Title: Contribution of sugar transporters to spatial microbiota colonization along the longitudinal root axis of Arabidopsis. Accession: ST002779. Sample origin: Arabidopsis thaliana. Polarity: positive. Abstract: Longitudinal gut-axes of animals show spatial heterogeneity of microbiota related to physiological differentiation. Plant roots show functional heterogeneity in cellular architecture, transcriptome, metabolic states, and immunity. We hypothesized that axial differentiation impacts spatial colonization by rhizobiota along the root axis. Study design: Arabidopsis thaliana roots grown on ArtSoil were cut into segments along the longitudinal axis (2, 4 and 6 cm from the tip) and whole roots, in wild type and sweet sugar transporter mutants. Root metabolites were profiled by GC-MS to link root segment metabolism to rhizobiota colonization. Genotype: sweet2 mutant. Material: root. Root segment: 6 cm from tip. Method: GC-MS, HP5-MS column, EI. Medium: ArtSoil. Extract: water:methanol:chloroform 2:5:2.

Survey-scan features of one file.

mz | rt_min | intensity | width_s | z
101.0 | 7.99 | 1.9e3 | 2 | -
129.0 | 7.99 | 1.6e3 | 4 | -
193.1 | 8.03 | 1.0e4 | 1 | 1
138.9 | 8.03 | 1.3e3 | 2 | -
103.0 | 8.04 | 4.6e3 | 2 | -
86.0 | 8.04 | 2.5e3 | 2 | -
179.0 | 8.06 | 1.3e3 | 2 | -
221.0 | 8.07 | 1.4e3 | 2 | -
169.0 | 8.08 | 1.0e4 | 2 | 1
227.1 | 8.09 | 4.5e3 | 1 | 1
217.0 | 8.09 | 1.7e3 | 1 | 1
210.9 | 8.10 | 1.5e3 | 2 | -
159.0 | 8.11 | 1.7e3 | 2 | -
180.0 | 8.15 | 5.8e3 | 1 | -
379.1 | 8.15 | 3.0e3 | 2 | 1
322.0 | 8.15 | 1.9e3 | 1 | 1
251.0 | 8.16 | 2.7e3 | 1 | 1
265.0 | 8.16 | 1.0e4 | 1 | 1
248.9 | 8.16 | 6.6e3 | 1 | 1
191.0 | 8.16 | 5.7e3 | 2 | 1
205.0 | 8.16 | 1.8e3 | 2 | -
192.9 | 8.16 | 1.8e3 | 1 | -
285.0 | 8.16 | 1.5e3 | 1 | -
74.1 | 8.17 | 7.1e3 | 3 | -
87.0 | 8.17 | 3.5e3 | 2 | -
156.9 | 8.17 | 1.7e3 | 1 | -
114.0 | 8.17 | 1.4e3 | 2 | -
100.0 | 8.18 | 4.5e3 | 2 | -
186.0 | 8.18 | 2.8e3 | 2 | -
204.0 | 8.18 | 2.1e3 | 2 | -
99.0 | 8.18 | 9.9e3 | 2 | -
135.0 | 8.18 | 4.3e3 | 2 | -
107.9 | 8.18 | 1.6e3 | 3 | -
209.0 | 8.21 | 2.0e3 | 2 | 1
221.0 | 8.22 | 1.7e3 | 2 | -
98.1 | 8.23 | 4.0e3 | 2 | -
144.1 | 8.25 | 2.5e3 | 2 | -
248.0 | 8.26 | 4.5e3 | 2 | -
249.0 | 8.26 | 1.4e3 | 1 | -
145.0 | 8.27 | 4.0e3 | 3 | -
88.0 | 8.27 | 3.8e3 | 2 | -
192.0 | 8.27 | 1.4e3 | 2 | -
101.0 | 8.28 | 6.7e3 | 2 | -
67.0 | 8.28 | 2.4e3 | 9 | -
205.1 | 8.28 | 2.3e3 | 2 | -
235.1 | 8.28 | 1.4e3 | 1 | -
100.0 | 8.28 | 5.0e3 | 4 | -
89.0 | 8.28 | 3.8e3 | 3 | -
95.0 | 8.28 | 2.4e3 | 2 | -
211.0 | 8.29 | 1.3e3 | 2 | -
84.1 | 8.30 | 7.1e3 | 6 | -
231.0 | 8.31 | 1.4e3 | 1 | -
89.5 | 8.32 | 1.5e3 | 1 | -
194.0 | 8.32 | 4.6e3 | 1 | -
228.0 | 8.32 | 1.9e3 | 2 | -
193.0 | 8.32 | 1.4e3 | 1 | -
110.0 | 8.33 | 8.2e3 | 2 | -
336.0 | 8.33 | 4.6e3 | 1 | 1
242.0 | 8.33 | 3.1e3 | 1 | -
241.0 | 8.33 | 2.2e3 | 1 | -
226.9 | 8.33 | 1.8e3 | 2 | -
112.1 | 8.35 | 4.0e3 | 2 | -
113.1 | 8.36 | 8.0e3 | 2 | -
144.0 | 8.36 | 1.8e3 | 2 | -
217.0 | 8.37 | 2.9e3 | 1 | 1
125.0 | 8.39 | 1.9e3 | 2 | -
140.1 | 8.39 | 3.8e3 | 2 | -
114.1 | 8.40 | 1.6e3 | 4 | -
209.0 | 8.41 | 1.7e3 | 1 | -
143.0 | 8.42 | 2.7e3 | 2 | -
103.0 | 8.42 | 9.3e3 | 2 | -
160.1 | 8.42 | 4.7e3 | 1 | -
104.0 | 8.42 | 4.5e3 | 2 | -
63.0 | 8.42 | 3.8e3 | 2 | -
89.0 | 8.42 | 3.0e3 | 2 | -
142.0 | 8.42 | 2.0e3 | 3 | -
161.1 | 8.42 | 2.0e3 | 1 | 1
173.0 | 8.42 | 1.7e3 | 2 | -
90.1 | 8.42 | 1.6e3 | 2 | -
133.1 | 8.42 | 1.1e4 | 2 | -
129.1 | 8.42 | 1.0e4 | 2 | -
145.1 | 8.42 | 9.4e3 | 1 | -
118.0 | 8.42 | 6.4e3 | 2 | -
102.0 | 8.42 | 3.2e3 | 2 | -
144.0 | 8.43 | 2.1e3 | 3 | -
116.0 | 8.44 | 8.9e3 | 3 | -
100.0 | 8.45 | 2.5e3 | 3 | -
140.1 | 8.45 | 3.4e3 | 2 | -
113.1 | 8.45 | 7.6e3 | 3 | -
112.1 | 8.45 | 2.6e3 | 3 | -
154.1 | 8.45 | 2.2e3 | 2 | -
96.0 | 8.45 | 2.2e3 | 3 | -
70.1 | 8.45 | 9.7e3 | 2 | -
141.1 | 8.45 | 8.8e3 | 2 | -
155.1 | 8.45 | 6.9e3 | 2 | 1
97.0 | 8.45 | 4.8e3 | 2 | -
198.1 | 8.45 | 1.5e3 | 2 | -
66.9 | 8.46 | 3.1e3 | 4 | -
157.0 | 8.46 | 2.1e3 | 2 | -
183.0 | 8.46 | 1.7e3 | 2 | -
